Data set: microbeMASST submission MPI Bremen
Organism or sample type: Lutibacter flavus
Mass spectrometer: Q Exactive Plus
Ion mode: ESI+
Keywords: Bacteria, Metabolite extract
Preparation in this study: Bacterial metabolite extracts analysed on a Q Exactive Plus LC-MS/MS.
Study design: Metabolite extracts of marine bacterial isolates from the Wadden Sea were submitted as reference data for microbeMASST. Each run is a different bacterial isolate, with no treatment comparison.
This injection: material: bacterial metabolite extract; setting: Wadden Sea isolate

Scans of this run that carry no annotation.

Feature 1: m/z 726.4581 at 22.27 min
HIGH (above 20% of base peak): 184.0730 685.4319 | MID (5-20%): 66.9977 | LOW (below 5%): 74.0969 228.8327 267.7977 627.9246 693.0060

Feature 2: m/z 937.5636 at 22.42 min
HIGH (above 20% of base peak): 617.2575 | MID (5-20%): 529.2437 544.2287 557.2368 585.2326 589.2635 602.2313 895.5546 | LOW (below 5%): 599.2446 601.2239 659.2658 835.5330 863.5134

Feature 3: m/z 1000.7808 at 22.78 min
HIGH (above 20% of base peak): 495.2638 551.3261 607.3885 | MID (5-20%): 439.2027 | LOW (below 5%): 152.8340 383.1354 483.8365 566.8878 627.1614 648.0952 663.4502 684.2999

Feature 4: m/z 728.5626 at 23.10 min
HIGH (above 20% of base peak): 184.0726 324.3245 534.5222 | MID (5-20%): 60.0449 228.2313 306.3136 342.3358 516.5107 687.4380 | LOW (below 5%): 57.0704 67.0544 67.8859 69.0703 81.0701 83.0858 86.0966 95.0856 109.1010 231.7859 251.0469 307.1078 363.1695 552.4939 710.5508

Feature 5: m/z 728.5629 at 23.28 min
HIGH (above 20% of base peak): 184.0727 324.3248 534.5226 | MID (5-20%): 60.0450 228.2312 306.3144 342.3358 516.5118 | LOW (below 5%): 67.0546 81.0700 83.0858 86.0966 95.0855 109.1011 307.1080 552.5005 687.4380 710.5478

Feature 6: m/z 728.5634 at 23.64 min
HIGH (above 20% of base peak): 184.0726 324.3245 534.5223 | MID (5-20%): 60.0449 228.2311 306.3140 342.3349 516.5128 | LOW (below 5%): 57.0703 81.0702 83.0858 86.0967 95.0857 97.1011 109.1012 687.4397

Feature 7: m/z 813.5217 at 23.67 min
HIGH (above 20% of base peak): 184.0726 289.2145 | MID (5-20%): 185.0763 345.2406 | LOW (below 5%): 69.0703 71.0858 81.0701 83.0858 86.0966 93.0700 95.0857 97.1012 99.0804 109.1012 123.1164 124.9995 151.0969 165.1270 191.1431 247.1690 261.2205 327.2320 353.3023 363.2518 641.5081

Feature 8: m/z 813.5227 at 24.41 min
HIGH (above 20% of base peak): 184.0725 | MID (5-20%): 86.0963 151.0972 185.0759 289.2146 345.2405 | LOW (below 5%): 67.0546 69.0702 71.0858 81.0701 83.0855 95.0854 97.1011 109.1009 121.1010 124.9994 165.1267 191.1423 261.2195 271.2055 327.2308 353.3032 641.5079

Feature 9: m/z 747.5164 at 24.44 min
HIGH (above 20% of base peak): 85.0762 184.0725 | MID (5-20%): 185.0764 495.2641 553.5002 | LOW (below 5%): 67.8824 67.8861 69.0702 76.0395 81.0702 83.0856 86.0965 95.0855 97.1011 109.1010 124.9987 308.2926 309.2968 326.3033 327.3054 344.3131 551.3221

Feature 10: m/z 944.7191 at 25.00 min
HIGH (above 20% of base peak): 495.2638 551.3263 607.3880 | MID (5-20%): 439.2016 | LOW (below 5%): 663.4488

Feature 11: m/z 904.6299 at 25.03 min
HIGH (above 20% of base peak): 296.2935 548.5380 | MID (5-20%): 270.2776 278.2829 314.3034 | LOW (below 5%): 95.0856 119.0853 530.5261 566.5490 724.5663

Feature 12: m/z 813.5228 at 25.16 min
HIGH (above 20% of base peak): 184.0726 | MID (5-20%): 86.0965 151.0969 185.0762 289.2142 345.2412 | LOW (below 5%): 69.0702 71.0858 81.0700 83.0856 95.0853 99.0803 109.1008 124.9995 165.1263 186.0774 191.1422 261.2206 327.2292 353.3038 641.5075

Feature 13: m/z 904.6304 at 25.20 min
HIGH (above 20% of base peak): 548.5377 | MID (5-20%): 270.2773 278.2830 296.2931 314.3035 | LOW (below 5%): 530.5265 566.5485 724.5641

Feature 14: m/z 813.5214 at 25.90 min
HIGH (above 20% of base peak): 184.0725 | MID (5-20%): 86.0966 151.0972 185.0762 289.2148 345.2405 | LOW (below 5%): 69.0701 71.0858 81.0700 83.0855 95.0855 97.0647 97.1012 99.0806 109.1009 123.1164 135.1163 165.1269 191.1419 229.1573 261.2195 327.2316 353.3036 495.2657 641.5074

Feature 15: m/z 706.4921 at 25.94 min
HIGH (above 20% of base peak): 495.2638 551.3266 | MID (5-20%): 115.0863 184.0725 439.2013 551.5009 607.3892 | LOW (below 5%): 57.0705 58.0655 69.0702 70.0654 71.0858 81.0701 83.0856 85.1013 86.0965 95.0856 109.1010 123.1166 185.0761 239.2367 406.3459 407.3315 663.4508

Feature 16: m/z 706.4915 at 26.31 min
HIGH (above 20% of base peak): 495.2639 551.3263 607.3886 | MID (5-20%): 57.0705 115.0864 184.0725 439.2023 551.4998 | LOW (below 5%): 58.0655 70.0653 71.0857 81.0700 83.0854 85.1014 95.0855 109.1010 123.1165 663.4510

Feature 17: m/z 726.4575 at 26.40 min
HIGH (above 20% of base peak): 685.4310 | MID (5-20%): 184.0723 | LOW (below 5%): 81.9910 428.1435 463.1374 504.9983 625.4214 685.3171 685.5479

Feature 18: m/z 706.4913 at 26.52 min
HIGH (above 20% of base peak): 495.2637 551.3263 607.3881 | MID (5-20%): 115.0863 184.0725 439.2011 551.5014 | LOW (below 5%): 57.0705 58.0656 69.0701 70.0653 71.0858 81.0700 83.0855 85.1012 95.0854 109.1010 663.4518

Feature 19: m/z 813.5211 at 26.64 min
HIGH (above 20% of base peak): 184.0725 289.2145 | MID (5-20%): 151.0970 165.1266 185.0760 345.2405 353.3034 | LOW (below 5%): 67.0545 67.8848 69.0701 71.0858 81.0700 83.0858 86.0966 93.0700 95.0856 97.1013 99.0803 109.1010 119.0854 121.1010 135.1165 186.0769 191.1421 247.1678 261.2212 271.2025 327.2315 363.2510 641.5066
